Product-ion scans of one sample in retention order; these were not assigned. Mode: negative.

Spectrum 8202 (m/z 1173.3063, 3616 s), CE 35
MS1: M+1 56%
strong (>30%): 1129.0996
weak (<5%): 469.1407 965.2192 1155.1947 984.9910

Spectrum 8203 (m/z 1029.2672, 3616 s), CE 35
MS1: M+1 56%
strong (>30%): 986.2195
medium (5-30%): 985.1647

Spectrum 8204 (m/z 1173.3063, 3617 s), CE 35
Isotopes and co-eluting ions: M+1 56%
strong (>30%): 1130.1086
medium (5-30%): 1129.4818
weak (<5%): 1088.2156 966.1234 469.3548 762.0269

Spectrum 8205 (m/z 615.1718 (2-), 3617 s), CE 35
strong (>30%): 469.1354 471.1646 761.1782
medium (5-30%): 542.2183 427.2490 325.2352 717.2776 584.2234 513.0162 571.1742

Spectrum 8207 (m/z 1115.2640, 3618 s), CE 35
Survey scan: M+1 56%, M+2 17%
strong (>30%): 1028.0662
medium (5-30%): 1071.9855 1071.2898
weak (<5%): 1029.8213 985.9341

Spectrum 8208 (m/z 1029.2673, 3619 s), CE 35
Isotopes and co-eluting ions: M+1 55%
strong (>30%): 986.1211 985.1254
weak (<5%): 822.1588 821.3105

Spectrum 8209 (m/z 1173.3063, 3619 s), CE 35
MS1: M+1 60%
strong (>30%): 1130.1865
medium (5-30%): 1129.5543
weak (<5%): 1130.8613

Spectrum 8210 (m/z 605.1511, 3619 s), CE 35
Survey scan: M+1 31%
strong (>30%): 269.0890 563.2076 545.2465 473.1569
medium (5-30%): 587.2972 443.0984 311.0120
weak (<5%): 583.0814 561.4147 560.3840

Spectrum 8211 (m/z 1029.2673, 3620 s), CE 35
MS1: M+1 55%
strong (>30%): 987.0627
weak (<5%): 1013.2196 985.5173 987.6796

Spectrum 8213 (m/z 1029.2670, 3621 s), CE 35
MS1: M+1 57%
strong (>30%): 985.0913
weak (<5%): 821.1714

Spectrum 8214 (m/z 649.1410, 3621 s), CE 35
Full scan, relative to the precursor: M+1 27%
strong (>30%): 605.1776 616.2139
medium (5-30%): 617.2842 572.3295 631.2449
weak (<5%): 630.5314 587.2013 603.6341 546.4078 615.2630

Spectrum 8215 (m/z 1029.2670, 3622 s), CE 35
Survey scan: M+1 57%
strong (>30%): 987.1328
medium (5-30%): 986.4515
weak (<5%): 821.7665 822.9893

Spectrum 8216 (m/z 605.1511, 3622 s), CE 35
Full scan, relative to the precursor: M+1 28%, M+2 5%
strong (>30%): 269.0917 563.1297 545.2465 473.2254
medium (5-30%): 443.1212
weak (<5%): 311.1145 587.3372 560.3133 561.2844 586.4826

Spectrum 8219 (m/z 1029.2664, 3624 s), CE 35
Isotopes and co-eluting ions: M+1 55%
strong (>30%): 985.1199
weak (<5%): 943.1118 821.1593

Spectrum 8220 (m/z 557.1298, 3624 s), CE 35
strong (>30%): 513.1317
medium (5-30%): 535.0240
weak (<5%): 471.1692

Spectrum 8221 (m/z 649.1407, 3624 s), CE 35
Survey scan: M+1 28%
strong (>30%): 616.2292 605.3051
medium (5-30%): 617.2357 604.5573 572.3885
weak (<5%): 587.4217 524.2830 631.3431 571.7760 573.3828

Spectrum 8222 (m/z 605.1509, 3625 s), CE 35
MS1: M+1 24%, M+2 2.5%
strong (>30%): 268.9922 563.1370 473.1282
medium (5-30%): 545.1722 443.2255
weak (<5%): 311.1163 560.2693 587.2942

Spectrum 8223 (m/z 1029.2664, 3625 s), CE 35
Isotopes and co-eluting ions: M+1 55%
strong (>30%): 987.3594 986.7244
weak (<5%): 945.1559

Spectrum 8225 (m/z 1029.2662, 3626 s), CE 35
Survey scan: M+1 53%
strong (>30%): 985.1022

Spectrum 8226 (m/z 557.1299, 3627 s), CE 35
strong (>30%): 513.1196
medium (5-30%): 535.0371
weak (<5%): 471.2222

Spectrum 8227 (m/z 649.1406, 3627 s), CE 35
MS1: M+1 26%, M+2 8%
strong (>30%): 616.1932 605.1349
medium (5-30%): 617.2964 572.2425
weak (<5%): 573.2833 524.1865 492.2793

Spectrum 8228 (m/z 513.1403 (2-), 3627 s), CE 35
strong (>30%): 349.1132 163.0759 469.1436
medium (5-30%): 291.1594 367.1630 409.1398 491.3611 211.1172 187.0407 771.1092

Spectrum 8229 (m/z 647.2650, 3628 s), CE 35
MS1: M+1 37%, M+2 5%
strong (>30%): 615.2757
medium (5-30%): 571.2385 614.3769 523.1503
weak (<5%): 603.2574

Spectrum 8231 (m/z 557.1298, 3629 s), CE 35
strong (>30%): 513.1294
medium (5-30%): 535.0593
weak (<5%): 471.2451

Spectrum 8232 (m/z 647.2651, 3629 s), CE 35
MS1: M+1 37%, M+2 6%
strong (>30%): 615.2216
medium (5-30%): 571.2386 614.5662 523.2253

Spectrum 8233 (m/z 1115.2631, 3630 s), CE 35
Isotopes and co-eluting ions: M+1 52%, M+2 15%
strong (>30%): 1029.1865
medium (5-30%): 1072.9160 1028.3600 1027.1057 1030.8071
weak (<5%): 1071.6375

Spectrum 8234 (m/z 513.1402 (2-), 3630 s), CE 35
strong (>30%): 349.1785 163.0785 469.2687 291.1761 367.2250
medium (5-30%): 491.2321 771.0807 211.1537 409.3004 881.1794

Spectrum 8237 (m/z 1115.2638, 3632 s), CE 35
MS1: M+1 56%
strong (>30%): 1027.0613
medium (5-30%): 1070.8293 1028.9434
weak (<5%): 985.2670

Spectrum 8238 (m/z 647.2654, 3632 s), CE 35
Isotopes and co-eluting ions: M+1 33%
strong (>30%): 615.1812
medium (5-30%): 571.2752 523.2689

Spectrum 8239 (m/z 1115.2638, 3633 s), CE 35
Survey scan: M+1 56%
strong (>30%): 1029.1665
medium (5-30%): 1072.8033 1028.2621 1030.6111
weak (<5%): 987.2402 865.2803 661.2122

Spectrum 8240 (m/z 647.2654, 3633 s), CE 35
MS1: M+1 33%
strong (>30%): 616.2322
medium (5-30%): 615.4323 572.3101 524.2650
weak (<5%): 571.3869 523.2171

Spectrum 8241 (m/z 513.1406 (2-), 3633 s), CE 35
strong (>30%): 349.0720 162.9842 469.1844 291.1248 367.1593
medium (5-30%): 491.2290 211.1693 771.0898 881.0266 325.2956

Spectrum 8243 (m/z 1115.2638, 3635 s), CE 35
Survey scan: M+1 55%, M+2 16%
strong (>30%): 1027.1923
medium (5-30%): 1071.0652 1028.9310
weak (<5%): 1070.4181 985.2283 863.2543

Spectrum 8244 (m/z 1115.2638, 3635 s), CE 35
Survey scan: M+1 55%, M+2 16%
strong (>30%): 1029.1973 1028.5359
medium (5-30%): 1072.9583 1031.1068 1072.0917 987.0546 1027.1617
weak (<5%): 1099.0796 840.5022 865.1333

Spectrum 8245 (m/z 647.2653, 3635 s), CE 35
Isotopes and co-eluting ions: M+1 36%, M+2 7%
strong (>30%): 616.2178
medium (5-30%): 615.2367 572.3937 524.2144
weak (<5%): 571.5393 523.2167

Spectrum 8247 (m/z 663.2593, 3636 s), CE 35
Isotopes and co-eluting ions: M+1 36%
strong (>30%): 539.1198 631.2080
medium (5-30%): 275.0897 507.2865 527.3318 357.1745 387.4320 645.2603 630.2402
weak (<5%): 526.2629

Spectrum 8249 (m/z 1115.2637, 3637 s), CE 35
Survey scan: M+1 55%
strong (>30%): 1027.0867
medium (5-30%): 1070.9397
weak (<5%): 1028.9441 985.1663 1070.1460

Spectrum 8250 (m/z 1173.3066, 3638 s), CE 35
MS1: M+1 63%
strong (>30%): 1129.1613
medium (5-30%): 717.1588
weak (<5%): 761.2003 469.0729 1087.0907 965.2230 1128.4004 1154.7183

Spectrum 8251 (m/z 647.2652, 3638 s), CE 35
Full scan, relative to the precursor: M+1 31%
strong (>30%): 616.3558
medium (5-30%): 615.2254 572.2944
weak (<5%): 524.3060 571.3161

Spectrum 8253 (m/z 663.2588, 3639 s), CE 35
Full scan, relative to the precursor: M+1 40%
strong (>30%): 539.1666 631.1750
medium (5-30%): 275.2563 387.3676 507.2333 527.2645 645.1661 619.1983 357.1137
weak (<5%): 257.0663

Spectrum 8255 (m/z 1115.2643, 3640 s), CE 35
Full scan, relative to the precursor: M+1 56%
strong (>30%): 1028.0748
medium (5-30%): 1071.9697 1027.0303
weak (<5%): 1029.9941 1070.9199 986.3440

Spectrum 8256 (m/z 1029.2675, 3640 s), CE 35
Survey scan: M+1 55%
strong (>30%): 986.1818 985.4514
weak (<5%): 822.1176 944.2982 1011.4911

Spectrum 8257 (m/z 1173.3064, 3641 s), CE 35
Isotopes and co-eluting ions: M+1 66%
strong (>30%): 1129.2141
medium (5-30%): 760.9520 717.1603
weak (<5%): 469.1403 1111.1479 965.1285 1154.3906

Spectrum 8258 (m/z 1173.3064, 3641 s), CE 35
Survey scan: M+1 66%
strong (>30%): 1130.1373
medium (5-30%): 1129.2173 469.2767 718.1953
weak (<5%): 761.6406 1113.2405 1088.3359

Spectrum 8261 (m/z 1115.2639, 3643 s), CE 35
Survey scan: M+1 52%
strong (>30%): 1028.1523 1027.2740
medium (5-30%): 1071.9337 1071.2024
weak (<5%): 864.0125 1054.0342 659.1196

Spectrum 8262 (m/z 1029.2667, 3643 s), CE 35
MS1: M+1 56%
strong (>30%): 986.2401
medium (5-30%): 985.3899
weak (<5%): 822.1874 944.2771

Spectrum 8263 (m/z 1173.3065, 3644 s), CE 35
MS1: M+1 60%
strong (>30%): 1129.2244
medium (5-30%): 1128.5518 761.0018 717.2374 469.1687
weak (<5%): 964.9502

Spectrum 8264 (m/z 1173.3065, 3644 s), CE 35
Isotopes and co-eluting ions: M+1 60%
strong (>30%): 1130.2991
medium (5-30%): 1129.6121 762.1120 717.4006 761.0571 718.3093
weak (<5%): 1088.0247 1156.1178 469.5059 985.6780

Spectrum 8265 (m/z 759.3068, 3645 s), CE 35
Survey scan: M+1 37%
strong (>30%): 715.2729
weak (<5%): 736.9821

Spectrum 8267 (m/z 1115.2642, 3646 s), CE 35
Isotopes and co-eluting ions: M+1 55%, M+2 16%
strong (>30%): 1028.3282 1072.0250 1027.5959
medium (5-30%): 1071.3777
weak (<5%): 984.2732 1029.6819 864.1960 986.0375 863.4485

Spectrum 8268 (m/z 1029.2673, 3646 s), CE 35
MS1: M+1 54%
strong (>30%): 986.1647
medium (5-30%): 985.3383
weak (<5%): 822.2273

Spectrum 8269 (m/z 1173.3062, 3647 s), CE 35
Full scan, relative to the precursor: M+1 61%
strong (>30%): 1130.2483
medium (5-30%): 1129.4761 1088.0880 762.0793 760.9600
weak (<5%): 469.2891 718.1385 1053.4513 470.0880 1156.0498

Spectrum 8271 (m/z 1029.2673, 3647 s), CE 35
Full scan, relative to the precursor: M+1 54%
strong (>30%): 987.0791
medium (5-30%): 985.9304
weak (<5%): 781.1243 823.3177 814.8809

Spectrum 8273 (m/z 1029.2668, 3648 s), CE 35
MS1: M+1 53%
strong (>30%): 985.0927
weak (<5%): 821.1600

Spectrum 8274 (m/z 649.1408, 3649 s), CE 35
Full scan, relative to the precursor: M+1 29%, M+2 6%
strong (>30%): 605.2532 616.2842
medium (5-30%): 617.2105 615.6709 631.2508 604.3541 572.3074
weak (<5%): 573.1525 587.0898 523.9648

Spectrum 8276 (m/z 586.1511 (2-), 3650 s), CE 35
strong (>30%): 564.1341
weak (<5%): 542.3176 541.3024 254.9127 514.2836

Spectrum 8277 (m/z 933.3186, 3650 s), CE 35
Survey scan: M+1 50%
strong (>30%): 757.3407 415.1758
medium (5-30%): 397.1909 799.2072 355.1753 417.3218 295.1355 889.2015 739.3364 499.2393

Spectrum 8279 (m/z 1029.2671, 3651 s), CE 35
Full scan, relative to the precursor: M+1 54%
strong (>30%): 985.1960
weak (<5%): 820.9797

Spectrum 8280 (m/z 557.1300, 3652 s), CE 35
strong (>30%): 513.1779
medium (5-30%): 535.1077
weak (<5%): 471.2598

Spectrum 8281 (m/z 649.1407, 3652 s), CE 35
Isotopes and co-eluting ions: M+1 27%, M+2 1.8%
strong (>30%): 605.1441
medium (5-30%): 616.1726 617.2467 572.2888
weak (<5%): 524.2479 631.3724 588.5042

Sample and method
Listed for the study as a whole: Petroselinum crispum, blank sample
MS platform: LTQ-FT (Thermo Fisher Scientific)
Sample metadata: tissue: shoot; treatment: greenhouse grown, 15N labeled; cultivar: Paramount
Title: LC-MS analysis of parsley
